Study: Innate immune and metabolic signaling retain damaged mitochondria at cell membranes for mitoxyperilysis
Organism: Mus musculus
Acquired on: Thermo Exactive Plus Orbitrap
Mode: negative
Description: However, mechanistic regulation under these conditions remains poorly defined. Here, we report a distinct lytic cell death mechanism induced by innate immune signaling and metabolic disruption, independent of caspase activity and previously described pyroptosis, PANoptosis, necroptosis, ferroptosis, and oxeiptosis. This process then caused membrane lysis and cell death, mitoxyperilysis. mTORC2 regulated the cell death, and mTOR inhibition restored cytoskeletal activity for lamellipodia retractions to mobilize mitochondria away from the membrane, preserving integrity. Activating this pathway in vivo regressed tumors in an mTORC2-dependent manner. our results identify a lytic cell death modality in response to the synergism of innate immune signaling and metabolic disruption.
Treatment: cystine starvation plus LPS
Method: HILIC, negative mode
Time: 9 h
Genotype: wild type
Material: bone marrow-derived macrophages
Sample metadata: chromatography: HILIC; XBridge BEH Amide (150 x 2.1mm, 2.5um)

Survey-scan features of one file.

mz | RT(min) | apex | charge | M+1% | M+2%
281.0542 | 12.43 | 9.5e5 | 1 | 12 | 30
159.8451 | 12.43 | 7.9e5 | - | - | -
204.0698 | 12.43 | 7.7e5 | - | - | -
238.0485 | 12.43 | 3.3e5 | - | - | -
259.1295 | 12.43 | 3.3e5 | - | - | -
166.9837 | 12.43 | 2.8e5 | - | - | -
161.0454 | 12.43 | 1.7e5 | - | - | -
371.1044 | 12.43 | 1.6e5 | - | - | -
135.0441 | 12.43 | 1.6e5 | - | - | -
362.0773 | 12.43 | 1.5e5 | - | - | -
571.2883 | 12.43 | 1.5e5 | - | - | -
148.0283 | 12.43 | 1.4e5 | - | - | -
262.0409 | 12.43 | 1.3e5 | - | - | -
199.0377 | 12.43 | 1.3e5 | - | - | -
210.9315 | 12.43 | 1.3e5 | - | - | -
147.0662 | 12.43 | 1.2e5 | - | - | -
277.0072 | 12.43 | 1.2e5 | - | - | -
75.2701 | 12.43 | 1.1e5 | - | - | -
327.1073 | 12.43 | 1.0e5 | - | - | -
270.0569 | 12.43 | 9.1e4 | - | - | -
128.9991 | 12.43 | 8.4e4 | - | - | -
243.0273 | 12.43 | 7.8e4 | - | - | -
328.1147 | 12.43 | 7.6e4 | - | - | -
229.0483 | 12.43 | 7.6e4 | - | - | -
198.0187 | 12.43 | 7.6e4 | - | - | -
270.7975 | 12.43 | 7.4e4 | - | - | -
229.1191 | 12.43 | 7.2e4 | - | - | -
154.9472 | 12.43 | 6.6e4 | - | - | -
762.5217 | 12.43 | 6.5e4 | - | - | -
190.0179 | 12.43 | 6.2e4 | - | - | -
277.0861 | 12.43 | 6.0e4 | - | - | -
288.0581 | 12.43 | 5.0e4 | - | - | -
75.6430 | 12.43 | 4.4e4 | - | - | -
112.0515 | 12.47 | 4.0e5 | - | - | -
363.1100 | 12.47 | 3.1e5 | - | - | -
203.0494 | 12.47 | 1.9e5 | - | - | -
416.1281 | 12.47 | 1.5e5 | - | - | -
165.8370 | 12.47 | 1.2e5 | - | - | -
137.9865 | 12.47 | 9.1e4 | - | - | -
297.0675 | 12.47 | 8.0e4 | - | - | -
300.0670 | 12.47 | 7.4e4 | - | - | -
169.0618 | 12.47 | 5.7e4 | - | - | -
470.0982 | 12.47 | 5.5e4 | - | - | -
242.0436 | 12.47 | 5.4e4 | - | - | -
150.0253 | 12.47 | 5.2e4 | - | - | -
301.9586 | 12.47 | 4.6e4 | - | - | -
398.0770 | 12.51 | 1.1e5 | - | - | -
162.0230 | 12.51 | 8.3e4 | - | - | -
251.0046 | 12.51 | 7.0e4 | - | - | -
389.1007 | 12.51 | 6.0e4 | - | - | -
63.7459 | 12.51 | 5.9e4 | - | - | -
210.8421 | 12.51 | 5.8e4 | - | - | -
191.0381 | 12.51 | 4.7e4 | - | - | -
72.9927 | 12.51 | 4.6e4 | - | - | -
202.9603 | 12.51 | 4.5e4 | - | - | -
245.0776 | 12.51 | 4.3e4 | - | - | -
300.9859 | 12.51 | 4.2e4 | - | - | -
243.9678 | 12.51 | 4.1e4 | - | - | -
305.1174 | 12.51 | 3.7e4 | - | - | -
193.0997 | 12.55 | 4.2e5 | - | - | -
186.0454 | 12.55 | 3.6e5 | - | - | -
225.0241 | 12.55 | 1.9e5 | - | - | -
115.0207 | 12.55 | 6.9e4 | - | - | -
293.1137 | 12.55 | 6.6e4 | - | - | -
217.0344 | 12.55 | 5.9e4 | - | - | -
283.0111 | 12.55 | 5.3e4 | - | - | -
71.0495 | 12.55 | 3.7e4 | - | - | -
219.0678 | 12.59 | 2.7e5 | 1 | 12 | -
287.0546 | 12.59 | 1.9e5 | - | - | -
293.0328 | 12.59 | 1.1e5 | - | - | -
304.9453 | 12.59 | 1.0e5 | - | - | -
218.0718 | 12.59 | 7.1e4 | - | - | -
235.0447 | 12.59 | 6.6e4 | - | - | -
71.0134 | 12.59 | 5.5e4 | - | - | -
298.9894 | 12.63 | 4.1e5 | 1 | 5 | -
226.9682 | 12.63 | 2.0e5 | - | - | -
263.0223 | 12.63 | 1.9e5 | - | - | -
148.9910 | 12.63 | 1.3e5 | - | - | -
568.2682 | 12.63 | 1.1e5 | 1 | 34 | -
192.9980 | 12.63 | 5.9e4 | - | - | -
236.0785 | 12.63 | 4.7e4 | - | - | -
208.0613 | 12.63 | 4.3e4 | - | - | -
570.2840 | 12.63 | 4.3e4 | - | - | -
241.1190 | 12.67 | 1.2e5 | - | - | -
157.0274 | 12.67 | 8.8e4 | - | - | -
316.1206 | 12.67 | 5.5e4 | - | - | -
108.0202 | 12.67 | 4.6e4 | - | - | -
194.1029 | 12.67 | 4.5e4 | - | - | -
449.2037 | 12.71 | 1.7e5 | - | - | -
270.9748 | 12.71 | 6.8e4 | - | - | -
291.1016 | 12.71 | 6.2e4 | - | - | -
510.3190 | 12.71 | 5.4e4 | - | - | -
187.0026 | 12.71 | 5.2e4 | - | - | -
229.1343 | 12.71 | 4.9e4 | - | - | -
544.2670 | 12.71 | 4.5e4 | - | - | -
522.2828 | 12.75 | 4.3e5 | 1 | 31 | -
376.2238 | 12.75 | 8.3e4 | - | - | -
184.0613 | 12.75 | 5.0e4 | - | - | -
412.2003 | 12.75 | 4.0e4 | - | - | -
152.0231 | 12.79 | 2.3e5 | - | - | -
